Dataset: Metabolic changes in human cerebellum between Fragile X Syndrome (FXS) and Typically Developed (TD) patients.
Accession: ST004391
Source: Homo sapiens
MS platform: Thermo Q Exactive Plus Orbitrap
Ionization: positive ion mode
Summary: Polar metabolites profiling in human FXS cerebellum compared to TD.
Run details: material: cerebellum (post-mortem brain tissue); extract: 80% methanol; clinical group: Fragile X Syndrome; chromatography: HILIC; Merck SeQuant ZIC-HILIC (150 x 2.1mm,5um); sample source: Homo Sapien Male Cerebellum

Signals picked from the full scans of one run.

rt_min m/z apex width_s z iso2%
15.65 255.232 2.6e4 20 - -
15.65 256.175 2.2e4 26 - -
15.65 796.540 2.2e4 20 - -
15.65 201.112 1.8e4 13 - -
15.67 197.154 2.5e4 26 - -
15.67 164.092 2.4e4 20 - -
15.67 239.106 2.4e4 36 - -
15.70 249.893 2.4e4 35 - -
15.70 155.082 2.2e4 13 - -
15.70 239.128 2.0e4 12 - -
15.70 212.109 1.9e4 26 - -
15.72 199.133 3.0e4 35 - -
15.72 236.868 2.9e4 33 - -
15.72 184.170 2.6e4 35 - -
15.72 238.952 2.1e4 9 - -
15.72 164.115 1.9e4 17 - -
15.74 272.222 2.2e4 20 - -
15.74 150.991 2.1e4 17 - -
15.74 167.118 1.7e4 19 - -
15.77 147.055 3.2e4 208 - -
15.77 213.185 2.2e4 44 - -
15.77 136.087 2.1e4 23 - -
15.77 126.066 1.8e4 10 - -
15.79 166.098 1.8e4 12 - -
15.82 116.976 3.2e4 22 - -
15.82 182.190 2.5e4 23 - -
15.82 211.133 2.2e4 13 - -
15.82 194.154 2.1e4 28 - -
15.82 98.985 2.1e4 10 - -
15.82 225.185 2.0e4 16 - -
15.84 284.961 2.9e4 13 - -
15.84 333.169 2.2e4 10 - -
15.84 183.138 2.0e4 7 - -
15.86 229.236 3.0e4 30 - -
15.86 147.065 2.9e4 92 - -
15.86 256.263 2.5e4 38 - -
15.86 74.090 1.9e4 16 - -
15.86 214.144 1.8e4 13 - -
15.89 212.033 2.3e4 10 - -
15.89 192.138 2.3e4 19 - -
15.89 201.123 2.2e4 25 - -
15.91 536.165 2.4e4 16 - -
15.96 96.064 2.3e4 9 - -
15.99 154.123 2.6e4 31 - -
15.99 254.898 2.4e4 42 - -
16.01 196.876 3.2e4 15 - -
16.01 147.085 2.0e4 46 - -
16.03 325.143 2.5e4 33 - -
16.03 284.961 2.1e4 9 - -
16.03 258.939 2.0e4 26 - -
16.06 123.081 3.0e4 44 - -
16.06 140.082 2.7e4 29 - -
16.06 684.202 2.7e4 68 - -
16.06 97.065 2.7e4 20 - -
16.06 251.201 2.1e4 10 - -
16.08 119.090 2.4e4 12 - -
16.08 272.222 2.2e4 15 - -
16.13 100.040 3.0e4 84 - -
16.13 120.089 2.5e4 10 - -
16.16 302.196 2.4e4 12 - -
16.18 74.103 2.3e4 9 - -
16.18 246.863 2.1e4 17 - -
16.20 184.170 2.2e4 17 - -
16.25 165.102 1.8e4 13 - -
16.30 155.957 2.3e4 22 - -
16.32 211.097 1.5e4 9 - -
16.35 74.100 7.7e4 7 - -
16.37 198.124 2.1e4 12 - -
16.40 182.118 2.2e4 25 - -
